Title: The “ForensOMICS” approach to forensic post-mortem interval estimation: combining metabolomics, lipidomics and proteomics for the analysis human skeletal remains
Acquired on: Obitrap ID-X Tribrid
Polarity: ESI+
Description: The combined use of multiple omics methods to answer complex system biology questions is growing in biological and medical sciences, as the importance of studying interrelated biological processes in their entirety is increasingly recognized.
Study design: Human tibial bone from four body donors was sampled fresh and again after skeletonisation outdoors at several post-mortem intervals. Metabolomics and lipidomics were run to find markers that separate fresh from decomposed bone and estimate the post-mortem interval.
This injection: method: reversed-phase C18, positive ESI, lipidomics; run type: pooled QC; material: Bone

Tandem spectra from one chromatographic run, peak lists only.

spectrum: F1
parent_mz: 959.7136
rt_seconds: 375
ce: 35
mass_to_charge: [959.7097, 941.7021, 289.1790, 871.6183, 906.6874, 642.4385, 624.4275, 442.3481, 576.7217, 277.2158]
I: [999, 101, 78, 54, 43, 43, 42, 40, 39, 38]

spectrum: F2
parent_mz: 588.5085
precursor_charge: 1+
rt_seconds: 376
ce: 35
mass_to_charge: [588.5085, 570.4985]
I: [999, 15]

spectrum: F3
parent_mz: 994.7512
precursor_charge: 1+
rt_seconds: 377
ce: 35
mass_to_charge: [994.7371, 615.4964, 275.1993, 109.1008, 895.7310, 339.2882, 277.2159, 121.1010, 107.0851, 105.0694]
I: [999, 453, 395, 359, 331, 307, 282, 275, 274, 271]

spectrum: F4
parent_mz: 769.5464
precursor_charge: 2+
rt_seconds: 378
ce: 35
mass_to_charge: [133.0855, 177.1117, 173.4565, 769.5463, 173.4660, 221.1376, 385.3675, 341.3411, 199.1246, 1168.8374]
I: [999, 457, 452, 361, 309, 292, 154, 149, 145, 129]

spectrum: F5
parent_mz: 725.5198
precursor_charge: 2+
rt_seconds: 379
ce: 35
mass_to_charge: [133.0854, 177.1116, 221.1378, 173.4643, 147.3619, 147.3519, 916.5645, 173.4549, 341.3412, 1212.8688]
I: [999, 443, 357, 328, 186, 140, 126, 119, 110, 103]

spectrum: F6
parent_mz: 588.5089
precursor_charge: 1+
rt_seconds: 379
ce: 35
mass_to_charge: [588.5082, 570.4990]
I: [999, 15]

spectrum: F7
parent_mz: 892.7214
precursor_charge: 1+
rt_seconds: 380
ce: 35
mass_to_charge: [493.3896, 863.6733, 489.3568, 652.8608, 767.5902, 416.2993, 815.5842, 290.9507, 353.2454, 95.0853]
I: [999, 840, 759, 684, 677, 657, 632, 607, 596, 583]

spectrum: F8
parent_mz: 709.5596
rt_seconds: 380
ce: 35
mass_to_charge: [664.4617, 496.2727, 608.3980, 552.3354, 525.4694, 495.2692, 440.2104, 184.0742, 439.2060, 384.1469]
I: [999, 888, 519, 501, 443, 411, 403, 386, 290, 286]

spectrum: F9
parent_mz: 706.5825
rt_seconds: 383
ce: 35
mass_to_charge: [184.0742, 185.0776, 186.0786, 86.0967, 125.0003]
I: [999, 204, 162, 94, 69]

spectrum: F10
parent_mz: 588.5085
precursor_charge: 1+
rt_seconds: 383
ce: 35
mass_to_charge: [588.5083, 570.4974, 528.4772]
I: [999, 18, 5]

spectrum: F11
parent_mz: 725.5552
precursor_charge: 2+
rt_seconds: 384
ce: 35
mass_to_charge: [725.5555, 542.4899, 666.4821, 146.9813, 173.4612]
I: [999, 826, 639, 100, 51]

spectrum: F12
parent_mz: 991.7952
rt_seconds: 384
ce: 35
mass_to_charge: [616.5021, 336.2596, 715.5958, 277.6958, 927.0359, 505.0360, 453.9028, 474.5235, 926.7051, 229.8333]
I: [999, 618, 611, 598, 589, 579, 560, 554, 542, 487]

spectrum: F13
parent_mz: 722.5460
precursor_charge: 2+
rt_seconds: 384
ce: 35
mass_to_charge: [722.5468, 502.4977, 184.0729, 865.5105, 520.5080, 280.2629, 693.5117, 693.0093, 682.4468, 503.5010]
I: [999, 503, 468, 433, 292, 279, 265, 208, 208, 199]

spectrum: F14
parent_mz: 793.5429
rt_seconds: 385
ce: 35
mass_to_charge: [725.5553, 542.4894, 666.4816, 146.9810, 604.5356, 86.0959]
I: [999, 587, 423, 80, 44, 41]

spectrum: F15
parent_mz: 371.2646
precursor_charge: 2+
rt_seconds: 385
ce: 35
mass_to_charge: [371.2644, 362.2589, 198.9672, 264.2677, 173.4623, 362.7605, 180.9566, 240.0302, 418.2022, 540.4441]
I: [999, 594, 366, 316, 206, 206, 173, 121, 93, 91]

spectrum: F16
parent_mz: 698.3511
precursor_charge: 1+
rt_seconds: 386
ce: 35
mass_to_charge: [487.4526, 535.4418, 209.1895, 98.9524, 90.9594, 100.8702, 81.0700]
I: [999, 945, 918, 851, 832, 774, 745]

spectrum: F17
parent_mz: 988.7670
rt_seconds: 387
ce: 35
mass_to_charge: [277.2155, 634.1362, 615.5000, 609.4526, 514.0811, 533.3812, 831.6494, 183.1320, 728.1666, 351.9009]
I: [999, 643, 626, 560, 504, 502, 500, 495, 482, 463]

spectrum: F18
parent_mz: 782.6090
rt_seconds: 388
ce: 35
mass_to_charge: [184.0729, 86.0961, 124.9995]
I: [999, 67, 66]

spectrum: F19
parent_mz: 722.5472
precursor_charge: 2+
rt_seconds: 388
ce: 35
mass_to_charge: [722.5468, 184.0728, 502.4978, 865.5120, 173.4632, 520.5078, 693.0089, 682.4470, 280.2630, 693.5123]
I: [999, 473, 228, 225, 214, 173, 143, 118, 111, 70]

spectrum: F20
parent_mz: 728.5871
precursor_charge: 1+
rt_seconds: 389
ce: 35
mass_to_charge: [184.0742, 86.0967, 125.0003]
I: [999, 88, 51]

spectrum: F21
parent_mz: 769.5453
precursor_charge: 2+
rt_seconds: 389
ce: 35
mass_to_charge: [133.0854, 173.4589, 177.1118, 221.1373, 147.3595, 769.5496, 147.3698, 147.3496, 385.3681, 592.4999]
I: [999, 962, 505, 416, 413, 402, 255, 226, 215, 206]

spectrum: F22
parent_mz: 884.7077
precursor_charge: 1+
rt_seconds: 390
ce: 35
mass_to_charge: [227.1995, 509.3796, 95.0852, 771.6060, 311.0190, 313.2731, 382.3671, 442.8225, 172.1260, 465.2173]
I: [999, 797, 741, 620, 525, 514, 499, 480, 464, 462]

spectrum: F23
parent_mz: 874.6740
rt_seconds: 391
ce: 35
mass_to_charge: [277.2155, 447.2169, 490.0162, 533.6052, 185.8662, 105.0695]
I: [999, 899, 861, 801, 787, 682]

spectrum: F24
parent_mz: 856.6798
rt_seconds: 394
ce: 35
mass_to_charge: [561.5392, 493.3909, 414.8396, 185.0216, 164.0925, 108.8890, 135.9064, 109.1009, 97.9896]
I: [999, 971, 791, 746, 723, 627, 558, 507, 449]

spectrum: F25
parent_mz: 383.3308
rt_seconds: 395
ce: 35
mass_to_charge: [383.3310, 81.0696, 377.2582, 267.1017, 105.0321]
I: [999, 126, 40, 39, 35]

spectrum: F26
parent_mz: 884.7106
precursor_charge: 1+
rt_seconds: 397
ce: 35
mass_to_charge: [227.2000, 533.3851, 495.4032, 95.0853, 656.4877, 562.9954, 274.7701, 386.1602, 127.9822, 151.0742]
I: [999, 923, 498, 496, 479, 431, 424, 367, 326, 297]

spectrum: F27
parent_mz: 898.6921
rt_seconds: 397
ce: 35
mass_to_charge: [898.6832, 430.4904, 880.6982, 370.9155, 300.7025, 756.5953, 175.1117, 213.9794, 733.5018, 147.0191]
I: [999, 114, 111, 108, 107, 106, 102, 99, 98, 97]

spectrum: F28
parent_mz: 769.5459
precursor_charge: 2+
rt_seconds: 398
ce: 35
mass_to_charge: [133.0855, 177.1116, 769.5449, 221.1377, 173.4655, 173.4558, 341.3411, 147.3555, 761.5298, 353.2164]
I: [999, 603, 397, 319, 245, 217, 215, 170, 168, 149]

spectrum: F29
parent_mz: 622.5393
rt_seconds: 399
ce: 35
mass_to_charge: [89.0594, 277.2155, 133.0858, 189.1113, 87.0438, 267.9608, 143.9139, 333.6815, 434.0477, 136.1440]
I: [999, 702, 605, 463, 429, 420, 388, 384, 371, 349]

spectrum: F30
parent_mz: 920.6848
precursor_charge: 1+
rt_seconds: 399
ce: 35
mass_to_charge: [868.7086, 133.0856, 567.2610, 569.7294, 717.6063, 618.1783, 277.2156, 216.8426, 95.0852, 171.1298]
I: [999, 868, 768, 739, 662, 647, 613, 560, 477, 440]

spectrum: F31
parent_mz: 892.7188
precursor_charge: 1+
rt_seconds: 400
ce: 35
mass_to_charge: [133.0855, 277.2154, 601.7571, 215.9815, 146.9842, 144.8210, 142.8476, 126.0760, 118.1345, 147.1164]
I: [999, 978, 879, 663, 628, 559, 542, 524, 516, 501]

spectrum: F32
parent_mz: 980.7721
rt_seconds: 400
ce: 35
mass_to_charge: [109.1007, 601.5150, 631.4926, 121.1006, 135.1164, 493.3859, 275.2002, 293.2109, 105.0696, 613.4816]
I: [999, 898, 652, 641, 623, 611, 579, 539, 512, 480]

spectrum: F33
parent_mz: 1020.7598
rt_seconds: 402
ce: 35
mass_to_charge: [293.2105, 631.4908, 521.3473, 1020.7595, 533.4238, 493.3866, 728.6927, 151.1913, 238.1322]
I: [999, 656, 439, 418, 360, 260, 247, 232, 219]

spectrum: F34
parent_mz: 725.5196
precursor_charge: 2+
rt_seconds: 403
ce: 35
mass_to_charge: [133.0854, 173.4569, 173.4665, 177.1117, 221.1374, 199.1251, 717.5089, 671.7231, 1169.8391, 1078.0669]
I: [999, 965, 454, 430, 300, 231, 156, 148, 140, 132]

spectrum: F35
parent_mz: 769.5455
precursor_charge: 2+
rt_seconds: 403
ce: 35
mass_to_charge: [133.0854, 177.1117, 173.4579, 147.3606, 769.5451, 341.3406, 385.3687, 453.3597, 147.3498, 221.1376]
I: [999, 647, 556, 315, 310, 229, 185, 181, 150, 141]

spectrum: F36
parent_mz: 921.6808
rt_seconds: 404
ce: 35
mass_to_charge: [921.6772, 868.7044, 667.4518, 627.4572, 904.6579, 590.4840, 754.6024, 133.0856, 565.6049, 582.2921]
I: [999, 112, 75, 66, 64, 61, 50, 47, 45, 44]

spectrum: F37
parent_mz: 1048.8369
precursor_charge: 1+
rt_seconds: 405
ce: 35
mass_to_charge: [314.8545, 631.4975, 238.0559, 465.8003, 242.9199]
I: [999, 974, 840, 824, 730]

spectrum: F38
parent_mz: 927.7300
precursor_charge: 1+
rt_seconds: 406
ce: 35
mass_to_charge: [227.2000, 523.1109, 175.0009, 95.0853, 111.0965, 109.1010, 101.0895]
I: [999, 995, 913, 608, 608, 566, 480]

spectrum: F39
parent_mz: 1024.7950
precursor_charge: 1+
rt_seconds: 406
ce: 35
mass_to_charge: [467.3732, 493.3878, 507.4009, 135.1163, 251.2768, 109.1010, 253.9759, 270.3247, 219.0866, 186.0269]
I: [999, 919, 866, 621, 595, 558, 511, 497, 468, 461]

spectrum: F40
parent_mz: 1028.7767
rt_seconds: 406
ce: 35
mass_to_charge: [1028.7749, 1004.4850, 610.0472, 536.3334, 561.5564, 218.1806, 119.0648, 109.0465]
I: [999, 93, 79, 78, 67, 65, 62, 41]

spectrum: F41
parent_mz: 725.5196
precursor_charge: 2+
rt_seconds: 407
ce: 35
mass_to_charge: [133.0854, 177.1118, 173.4619, 221.1378, 717.5078, 199.1248, 385.3664, 872.5371, 341.3405, 309.1905]
I: [999, 430, 401, 246, 143, 137, 130, 116, 112, 111]

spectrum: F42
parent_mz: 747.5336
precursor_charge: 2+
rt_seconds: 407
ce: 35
mass_to_charge: [173.4637, 133.0855, 177.1116, 173.4541, 730.5387, 184.0726, 739.5178, 739.0263, 309.1902, 341.3415]
I: [999, 931, 426, 239, 219, 209, 177, 170, 167, 155]

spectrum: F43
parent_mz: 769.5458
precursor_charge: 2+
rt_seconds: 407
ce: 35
mass_to_charge: [133.0854, 173.4606, 177.1116, 221.1377, 147.3630, 769.5425, 147.3530, 265.1630, 385.3687, 147.3732]
I: [999, 655, 371, 335, 261, 176, 136, 117, 98, 96]

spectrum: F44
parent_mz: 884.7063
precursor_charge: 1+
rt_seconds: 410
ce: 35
mass_to_charge: [227.2001, 95.0853, 507.3698, 493.3876, 109.1009, 395.2442, 696.8774, 533.3830, 437.2935, 303.8543]
I: [999, 943, 701, 632, 626, 582, 580, 533, 520, 484]

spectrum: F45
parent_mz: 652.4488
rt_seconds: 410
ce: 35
mass_to_charge: [495.2656, 607.3904, 551.3276, 439.2030, 383.1405, 327.0774, 617.5135, 339.2892, 353.2677, 89.0592]
I: [999, 948, 584, 539, 388, 256, 140, 96, 60, 48]

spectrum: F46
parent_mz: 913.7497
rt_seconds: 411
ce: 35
mass_to_charge: [494.3927, 109.1008, 786.8921, 496.0038, 243.2787, 489.8322, 208.8810, 461.3542, 263.7675, 333.7112]
I: [999, 869, 501, 499, 473, 468, 439, 436, 432, 422]

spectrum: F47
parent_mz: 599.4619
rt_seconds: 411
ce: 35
mass_to_charge: [599.4627, 89.0595, 564.5043, 299.2574, 133.0856, 317.2064, 281.2468, 81.0696, 300.2608, 264.2403]
I: [999, 213, 205, 166, 157, 102, 99, 85, 74, 71]

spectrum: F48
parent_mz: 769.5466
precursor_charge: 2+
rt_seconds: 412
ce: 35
mass_to_charge: [173.4591, 133.0855, 177.1118, 769.5523, 660.4548, 221.1376, 341.3404, 1389.9662, 265.1640, 309.1905]
I: [999, 801, 453, 304, 289, 259, 150, 149, 148, 140]

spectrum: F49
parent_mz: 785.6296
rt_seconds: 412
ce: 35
mass_to_charge: [184.0730, 185.0764, 86.0962, 124.9995]
I: [999, 130, 58, 53]

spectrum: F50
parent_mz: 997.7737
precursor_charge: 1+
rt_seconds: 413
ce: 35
mass_to_charge: [109.1010, 493.3849, 319.7961, 491.3731, 449.4888, 507.7928, 787.8669, 249.1755, 194.8203, 135.1161]
I: [999, 862, 851, 776, 749, 744, 640, 634, 554, 527]

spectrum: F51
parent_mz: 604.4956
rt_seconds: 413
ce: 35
mass_to_charge: [604.5013, 105.0001, 90.9105, 83.0779, 190.8035]
I: [999, 369, 127, 125, 119]

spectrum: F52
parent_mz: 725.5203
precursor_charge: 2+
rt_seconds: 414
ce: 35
mass_to_charge: [133.0854, 173.4563, 147.3531, 173.4655, 177.1116, 718.0082, 147.3631, 221.1375, 147.3749, 717.5084]
I: [999, 597, 431, 419, 363, 304, 268, 259, 218, 218]

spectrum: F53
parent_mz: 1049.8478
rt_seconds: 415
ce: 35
mass_to_charge: [583.8214, 822.6936, 208.1994, 774.7263, 282.0015, 152.8318, 153.8306, 117.0693]
I: [999, 968, 945, 939, 871, 665, 646, 601]

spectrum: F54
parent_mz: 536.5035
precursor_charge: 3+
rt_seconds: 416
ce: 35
mass_to_charge: [299.0612, 262.2524, 518.4922, 503.1072, 415.0364, 344.9762, 149.0445, 519.1379, 359.0283, 264.2682]
I: [999, 913, 560, 300, 242, 153, 143, 131, 114, 106]

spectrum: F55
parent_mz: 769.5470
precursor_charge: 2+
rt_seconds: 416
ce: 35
mass_to_charge: [133.0855, 173.4599, 177.1116, 769.5504, 341.3414, 221.1379, 660.4542, 761.5361, 385.3680, 522.4579]
I: [999, 761, 369, 299, 271, 216, 195, 131, 127, 121]

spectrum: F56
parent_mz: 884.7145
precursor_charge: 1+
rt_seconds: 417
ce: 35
mass_to_charge: [227.1998, 109.1010, 617.5123, 493.3895, 659.5557, 467.3722, 235.2045, 281.0402, 245.7554, 264.0876]
I: [999, 962, 708, 667, 613, 602, 488, 449, 434, 430]

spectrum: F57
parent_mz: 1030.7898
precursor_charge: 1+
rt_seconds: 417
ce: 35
mass_to_charge: [1030.7852, 321.2487, 441.1678, 219.2525, 215.1980, 152.1010, 102.9601]
I: [999, 334, 270, 265, 241, 224, 199]

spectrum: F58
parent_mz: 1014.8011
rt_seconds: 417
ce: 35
mass_to_charge: [277.2153, 922.5995, 386.1624, 702.6908, 332.2902, 339.3160, 271.2758, 642.5549, 251.9803, 194.0240]
I: [999, 987, 944, 912, 868, 852, 812, 794, 726, 710]

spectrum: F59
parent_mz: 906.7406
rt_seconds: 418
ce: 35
mass_to_charge: [277.2150, 735.5028, 461.4695, 95.0853, 351.7568, 543.9563, 177.1118, 123.1167, 180.0782, 107.0849]
I: [999, 994, 965, 950, 915, 912, 738, 685, 676, 628]

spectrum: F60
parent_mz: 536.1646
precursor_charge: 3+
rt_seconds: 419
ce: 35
mass_to_charge: [299.0609, 262.2522, 518.4918, 264.2678, 503.1069, 415.0361, 280.2628, 344.9759, 173.4581, 500.4818]
I: [999, 949, 892, 330, 306, 152, 147, 147, 138, 136]

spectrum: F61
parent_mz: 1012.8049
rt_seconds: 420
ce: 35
mass_to_charge: [109.1009, 493.3906, 903.1425, 640.1757, 641.5057, 400.9473, 141.8383, 121.1008, 107.0854]
I: [999, 881, 879, 844, 762, 749, 585, 554, 515]

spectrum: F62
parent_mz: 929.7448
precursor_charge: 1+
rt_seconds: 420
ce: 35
mass_to_charge: [718.9921, 713.7654, 685.2756, 577.3987, 338.0803, 180.8221, 186.2162, 110.1504, 122.0605, 107.0856]
I: [999, 881, 856, 827, 771, 669, 641, 552, 537, 494]

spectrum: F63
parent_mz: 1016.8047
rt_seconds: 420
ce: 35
mass_to_charge: [527.5754, 712.9437, 209.0090, 196.9755, 174.1470, 135.0806, 131.9214, 111.0274, 106.0924]
I: [999, 994, 908, 852, 778, 717, 682, 620, 557]

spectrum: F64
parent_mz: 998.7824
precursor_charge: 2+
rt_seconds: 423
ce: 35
mass_to_charge: [355.0697, 359.0283, 299.0612, 371.1015, 285.0091, 429.0886, 173.4589, 445.1195, 356.0707, 225.0426]
I: [999, 618, 603, 586, 519, 427, 407, 274, 213, 193]

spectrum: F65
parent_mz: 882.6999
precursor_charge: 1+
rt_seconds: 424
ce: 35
mass_to_charge: [109.1008, 95.0852, 121.1008, 605.5480, 797.6601, 738.7738, 277.2149, 521.4542, 524.6013, 465.3591]
I: [999, 969, 816, 718, 701, 532, 523, 520, 494, 488]

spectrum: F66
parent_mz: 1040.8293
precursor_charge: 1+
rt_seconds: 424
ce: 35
mass_to_charge: [941.7057, 423.4919, 113.0966, 175.0562, 110.9654, 129.0120, 108.8883]
I: [999, 953, 809, 756, 567, 541, 472]

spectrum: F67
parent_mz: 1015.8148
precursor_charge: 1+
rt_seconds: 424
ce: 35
mass_to_charge: [917.7296, 767.3828, 708.2661, 336.1832, 574.7563, 378.9629, 375.7397, 296.9195, 299.8520, 219.8743]
I: [999, 963, 907, 857, 848, 843, 838, 829, 798, 772]

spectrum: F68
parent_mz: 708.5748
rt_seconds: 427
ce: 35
mass_to_charge: [495.2694, 663.4581, 607.3951, 439.2064, 551.3317, 383.1440, 227.2017, 327.0801, 170.1184, 521.4588]
I: [999, 776, 584, 496, 492, 384, 211, 159, 156, 105]

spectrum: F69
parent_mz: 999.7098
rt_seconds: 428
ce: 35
mass_to_charge: [109.1009, 299.0602, 590.4836, 629.4771, 107.0851, 713.3096, 512.6982, 524.4155, 395.3701, 371.8980]
I: [999, 995, 717, 676, 672, 634, 580, 568, 566, 566]

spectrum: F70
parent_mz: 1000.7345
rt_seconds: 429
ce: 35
mass_to_charge: [617.5135, 467.3715, 109.1007, 291.1934, 277.2151, 121.1006, 325.2368, 133.1006, 105.0696, 119.0850]
I: [999, 906, 853, 730, 723, 709, 687, 650, 649, 646]

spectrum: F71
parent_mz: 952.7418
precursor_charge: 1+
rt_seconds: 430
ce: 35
mass_to_charge: [95.0852, 467.3727, 573.4863, 109.1007, 867.7056, 277.2155, 591.4965, 589.4820, 313.2733, 575.5019]
I: [999, 969, 960, 918, 875, 873, 789, 753, 723, 657]

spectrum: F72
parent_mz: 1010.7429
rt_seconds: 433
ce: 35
mass_to_charge: [1010.7411, 493.3863, 133.0854, 615.4943, 109.1010, 601.5181, 505.3503, 105.0695, 277.2150, 658.8150]
I: [999, 318, 272, 243, 218, 157, 156, 149, 148, 144]

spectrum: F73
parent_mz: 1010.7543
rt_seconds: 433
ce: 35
mass_to_charge: [1010.7393, 277.2147, 493.3861, 615.4940, 339.2892, 578.4072, 491.3759, 609.4999, 815.2720, 135.1163]
I: [999, 379, 376, 332, 325, 265, 255, 241, 224, 221]

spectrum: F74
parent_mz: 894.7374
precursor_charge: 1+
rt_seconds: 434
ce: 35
mass_to_charge: [109.1008, 547.4697, 95.0853, 563.4668, 780.0001, 575.5059, 809.5696, 356.0690, 93.0698, 334.7212]
I: [999, 779, 703, 608, 571, 557, 515, 511, 509, 452]

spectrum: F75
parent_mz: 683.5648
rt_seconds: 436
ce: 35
mass_to_charge: [89.0593, 494.4283, 95.0852, 620.5314, 466.3601, 109.1009, 133.0858, 85.1009, 494.3908, 340.2911]
I: [999, 871, 730, 697, 675, 673, 461, 442, 384, 373]

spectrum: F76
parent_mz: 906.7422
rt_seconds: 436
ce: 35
mass_to_charge: [277.2166, 825.6877, 547.4677, 566.3647, 133.0854, 860.3917, 253.1693, 95.0851, 295.2263, 109.1007]
I: [999, 880, 762, 717, 692, 678, 649, 642, 595, 558]

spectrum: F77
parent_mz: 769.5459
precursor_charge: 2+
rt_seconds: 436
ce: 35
mass_to_charge: [133.0855, 173.4560, 177.1117, 173.4658, 184.0727, 221.1377, 769.5518, 341.3412, 455.3739, 309.1895]
I: [999, 521, 503, 457, 338, 318, 224, 131, 128, 127]

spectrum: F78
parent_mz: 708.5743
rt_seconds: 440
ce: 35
mass_to_charge: [495.2694, 663.4579, 607.3948, 439.2061, 551.3319, 383.1436, 327.0800, 227.2018, 437.3303, 89.0600]
I: [999, 830, 586, 562, 459, 401, 171, 77, 44, 43]

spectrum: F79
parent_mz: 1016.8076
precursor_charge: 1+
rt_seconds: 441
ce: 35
mass_to_charge: [929.6655, 999.7449, 588.2249, 646.4622, 360.3951, 476.6628, 261.7648, 227.1300, 191.7807, 120.9009]
I: [999, 243, 150, 148, 134, 130, 129, 124, 99, 88]

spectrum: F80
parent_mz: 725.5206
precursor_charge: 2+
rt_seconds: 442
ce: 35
mass_to_charge: [133.0855, 177.1117, 173.4639, 221.1378, 173.4550, 717.5085, 341.3416, 725.5228, 385.3684, 916.5630]
I: [999, 568, 504, 305, 179, 174, 160, 149, 128, 106]

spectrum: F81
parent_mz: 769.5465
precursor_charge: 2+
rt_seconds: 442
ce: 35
mass_to_charge: [184.0728, 133.0854, 173.4580, 177.1116, 769.5481, 221.1379, 229.6513, 761.5333, 173.4674, 341.3407]
I: [999, 889, 593, 384, 320, 261, 129, 120, 114, 107]

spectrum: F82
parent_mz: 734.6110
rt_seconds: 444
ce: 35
mass_to_charge: [184.0729, 86.0962, 124.9995]
I: [999, 63, 59]

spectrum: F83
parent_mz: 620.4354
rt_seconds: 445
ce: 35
mass_to_charge: [620.4394, 89.0594, 133.0855, 227.1998, 603.4097, 277.2155, 233.1895, 177.1122, 84.9380, 321.2424]
I: [999, 540, 471, 352, 330, 330, 229, 158, 110, 110]

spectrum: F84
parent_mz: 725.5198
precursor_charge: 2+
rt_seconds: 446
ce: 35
mass_to_charge: [173.4597, 515.4814, 133.0854, 177.1117, 151.0747, 221.1376, 533.4916, 829.5175, 718.0087, 889.1078]
I: [999, 750, 515, 190, 139, 92, 88, 70, 67, 67]

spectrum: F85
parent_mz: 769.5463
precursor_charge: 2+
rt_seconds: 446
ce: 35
mass_to_charge: [133.0855, 173.4646, 177.1117, 173.4552, 184.0729, 769.5504, 221.1378, 385.3665, 341.3408, 265.1639]
I: [999, 982, 523, 480, 453, 361, 261, 196, 160, 145]

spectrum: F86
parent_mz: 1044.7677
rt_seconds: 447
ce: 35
mass_to_charge: [1044.7719, 956.6838, 777.9432, 813.2653, 488.7989, 494.1577, 1026.7444, 300.7494, 308.2559, 208.0251]
I: [999, 514, 220, 211, 205, 201, 199, 177, 174, 173]

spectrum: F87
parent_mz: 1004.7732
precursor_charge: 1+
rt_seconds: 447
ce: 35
mass_to_charge: [1004.7667, 615.4962, 277.2153, 772.5792, 832.9722, 493.3864, 647.4152, 824.8130, 647.1985, 227.7966]
I: [999, 922, 640, 254, 252, 249, 247, 243, 236, 230]

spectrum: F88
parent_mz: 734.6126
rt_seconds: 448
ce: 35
mass_to_charge: [184.0730, 185.0764, 124.9994, 86.0961, 186.0773]
I: [999, 81, 71, 65, 59]

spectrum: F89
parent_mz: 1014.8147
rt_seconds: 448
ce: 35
mass_to_charge: [277.2159, 604.8755, 418.6777, 729.0710, 109.1009, 310.3398, 162.1463, 121.1008, 260.2123, 308.9011]
I: [999, 862, 832, 817, 758, 662, 658, 630, 614, 613]

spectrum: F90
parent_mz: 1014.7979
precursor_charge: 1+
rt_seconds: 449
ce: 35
mass_to_charge: [1014.7877, 575.5004, 109.1007, 719.9047, 340.9498, 297.1774, 277.2147, 260.9049, 544.9736, 409.2953]
I: [999, 876, 533, 480, 453, 449, 436, 434, 416, 411]

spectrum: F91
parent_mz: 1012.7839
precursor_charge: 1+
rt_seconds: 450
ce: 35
mass_to_charge: [1012.7817, 107.0852, 277.2164, 467.3735, 662.2939, 991.0359, 326.2617, 683.5571, 339.2891, 135.1164]
I: [999, 102, 94, 84, 80, 79, 77, 73, 73, 71]

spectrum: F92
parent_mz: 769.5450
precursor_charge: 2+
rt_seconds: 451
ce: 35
mass_to_charge: [173.4581, 133.0855, 177.1116, 184.0725, 769.5501, 221.1382, 173.4676, 309.1894, 1249.3915, 454.3580]
I: [999, 605, 262, 194, 193, 183, 174, 108, 80, 79]

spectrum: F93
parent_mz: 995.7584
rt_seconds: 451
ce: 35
mass_to_charge: [995.7439, 277.2155, 493.3855, 109.1009, 589.4777, 716.9837, 227.1276, 776.4196, 426.9425, 339.2891]
I: [999, 305, 291, 194, 184, 175, 168, 158, 155, 153]

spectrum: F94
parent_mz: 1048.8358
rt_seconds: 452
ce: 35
mass_to_charge: [615.4980, 277.2158, 518.4042, 719.9030, 238.9803, 214.8732, 206.2239, 115.9683]
I: [999, 804, 790, 624, 575, 566, 530, 340]

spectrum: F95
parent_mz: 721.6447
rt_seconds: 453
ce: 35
mass_to_charge: [721.6496, 352.2864, 662.5740, 112.8584, 552.5066, 232.2672, 675.3889, 116.0708, 230.9630, 267.7393]
I: [999, 191, 88, 82, 81, 75, 74, 74, 73, 69]

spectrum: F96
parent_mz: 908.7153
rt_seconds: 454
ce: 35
mass_to_charge: [277.2154, 827.7023, 95.0853, 109.1008, 293.2089, 121.1008, 107.0852, 313.2742, 811.6809, 740.0157]
I: [999, 941, 924, 832, 726, 691, 620, 559, 543, 529]

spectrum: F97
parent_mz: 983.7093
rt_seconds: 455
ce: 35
mass_to_charge: [620.5298, 492.3757, 771.5352, 895.6225, 575.5105, 965.7065, 678.9258, 759.1927, 109.1008, 280.1594]
I: [999, 864, 825, 781, 718, 677, 676, 653, 603, 581]

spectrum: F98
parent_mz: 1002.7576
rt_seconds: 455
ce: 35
mass_to_charge: [1002.7566, 575.5034, 304.0924, 360.0260, 670.4849, 451.9100, 277.2167, 439.4462, 266.7832, 227.1743]
I: [999, 179, 166, 159, 150, 125, 121, 115, 111, 106]

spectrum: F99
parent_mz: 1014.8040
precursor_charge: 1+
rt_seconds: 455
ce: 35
mass_to_charge: [1014.7917, 467.3734, 109.1007, 589.4794, 293.2101, 575.5046, 133.1009, 601.5162, 107.0851, 340.8073]
I: [999, 620, 599, 446, 430, 421, 405, 389, 367, 349]

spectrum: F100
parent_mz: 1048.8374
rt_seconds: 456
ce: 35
mass_to_charge: [309.2780, 615.4974, 277.2156, 950.0839, 495.4124, 361.0057, 738.0968, 381.0581, 139.1109, 149.1313]
I: [999, 170, 125, 62, 60, 57, 54, 54, 46, 41]

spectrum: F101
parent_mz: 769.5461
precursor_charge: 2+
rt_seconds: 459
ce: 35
mass_to_charge: [133.0854, 177.1117, 221.1378, 769.5467, 173.4563, 479.3362, 147.3614, 173.4658, 341.3412, 761.5348]
I: [999, 559, 403, 322, 290, 259, 245, 225, 207, 175]

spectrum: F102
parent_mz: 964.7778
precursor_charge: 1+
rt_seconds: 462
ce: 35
mass_to_charge: [615.4968, 109.1008, 601.5181, 493.3885, 573.4870, 613.4811, 121.1008, 293.2100, 277.2157, 617.5125]
I: [999, 913, 905, 866, 808, 752, 749, 748, 745, 685]

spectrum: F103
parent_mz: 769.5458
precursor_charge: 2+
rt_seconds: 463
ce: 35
mass_to_charge: [133.0855, 173.4567, 177.1117, 628.5360, 173.4662, 221.1379, 769.5476, 497.3467, 523.4704, 479.3344]
I: [999, 553, 374, 342, 312, 298, 274, 256, 158, 144]

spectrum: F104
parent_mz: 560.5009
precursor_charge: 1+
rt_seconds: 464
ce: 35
mass_to_charge: [560.5001, 173.4596]
I: [999, 48]

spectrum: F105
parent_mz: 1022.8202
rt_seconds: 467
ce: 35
mass_to_charge: [617.5122, 277.2151, 109.1008, 493.3871, 293.2097, 151.1111, 339.2892, 439.2990, 279.2321, 589.4768]
I: [999, 689, 685, 667, 586, 560, 530, 514, 510, 500]

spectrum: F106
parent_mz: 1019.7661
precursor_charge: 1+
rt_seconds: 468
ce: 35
mass_to_charge: [1019.7660, 815.5622, 801.5372, 907.7949, 724.2281, 246.1979, 186.8105, 310.2550, 174.0040, 150.9594]
I: [999, 121, 64, 55, 55, 53, 52, 49, 46, 41]

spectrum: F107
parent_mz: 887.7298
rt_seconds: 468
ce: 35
mass_to_charge: [133.0857, 415.3573, 658.7168, 95.0852, 110.8874]
I: [999, 720, 566, 484, 336]

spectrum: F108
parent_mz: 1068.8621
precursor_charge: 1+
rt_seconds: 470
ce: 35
mass_to_charge: [1014.8661, 445.9202, 928.3745, 269.7607, 231.1283, 191.7821, 148.1233, 139.9484, 107.1215, 142.8594]
I: [999, 967, 919, 912, 819, 663, 645, 634, 572, 562]

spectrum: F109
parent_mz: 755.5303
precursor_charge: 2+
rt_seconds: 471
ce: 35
mass_to_charge: [757.5559, 173.4589, 184.0726]
I: [999, 173, 149]

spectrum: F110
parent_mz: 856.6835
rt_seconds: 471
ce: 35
mass_to_charge: [577.5151, 121.1009, 582.4058, 109.1006, 509.3845, 435.8992, 264.7097, 708.2160, 495.4396, 299.8702]
I: [999, 618, 608, 553, 553, 538, 502, 490, 485, 485]

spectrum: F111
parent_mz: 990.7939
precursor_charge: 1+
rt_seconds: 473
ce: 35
mass_to_charge: [533.4185, 854.6856, 615.4988, 121.1008, 109.1009, 599.5025, 339.2892, 611.4647, 328.1761, 261.2209]
I: [999, 894, 834, 832, 808, 808, 749, 722, 716, 701]

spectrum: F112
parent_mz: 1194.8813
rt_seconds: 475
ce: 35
mass_to_charge: [663.4523, 495.2655, 551.3274, 439.2029, 607.3896, 383.1408, 327.0775]
I: [999, 804, 508, 462, 411, 309, 131]

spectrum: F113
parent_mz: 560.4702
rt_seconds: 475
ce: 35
mass_to_charge: [353.3350, 471.5577, 422.9115, 452.3024, 186.0162, 230.8507]
I: [999, 914, 871, 836, 813, 775]

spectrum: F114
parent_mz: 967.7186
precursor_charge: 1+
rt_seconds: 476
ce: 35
mass_to_charge: [879.6291, 791.5412, 967.7139, 861.6191, 949.7069, 567.4008, 779.5411, 597.3752, 335.2186, 655.4902]
I: [999, 770, 480, 370, 244, 195, 111, 82, 81, 77]

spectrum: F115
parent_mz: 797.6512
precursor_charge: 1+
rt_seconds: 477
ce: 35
mass_to_charge: [184.0731, 467.3728, 507.3672, 185.0766, 109.1010, 591.4977, 491.3728, 124.9995, 86.0962, 577.5151]
I: [999, 299, 216, 128, 108, 97, 61, 56, 51, 41]

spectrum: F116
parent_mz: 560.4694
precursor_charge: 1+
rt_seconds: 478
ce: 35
mass_to_charge: [543.4070, 361.7238, 132.1659, 290.9649, 77.0249, 133.8227, 220.1276, 132.0422, 79.9352]
I: [999, 830, 818, 758, 746, 746, 729, 715, 700]

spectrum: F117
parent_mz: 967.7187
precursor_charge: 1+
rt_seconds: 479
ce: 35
mass_to_charge: [879.6292, 967.7161, 861.6190, 949.7077, 727.5108, 766.6068, 791.5408, 739.5112, 567.4006, 655.4895]
I: [999, 627, 377, 354, 276, 178, 169, 140, 119, 114]

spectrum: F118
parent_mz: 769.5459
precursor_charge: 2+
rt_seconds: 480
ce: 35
mass_to_charge: [133.0854, 173.4605, 177.1116, 147.3608, 184.0728, 769.5454, 578.5214, 147.3499, 761.5323, 221.1381]
I: [999, 556, 372, 226, 223, 199, 197, 151, 148, 129]
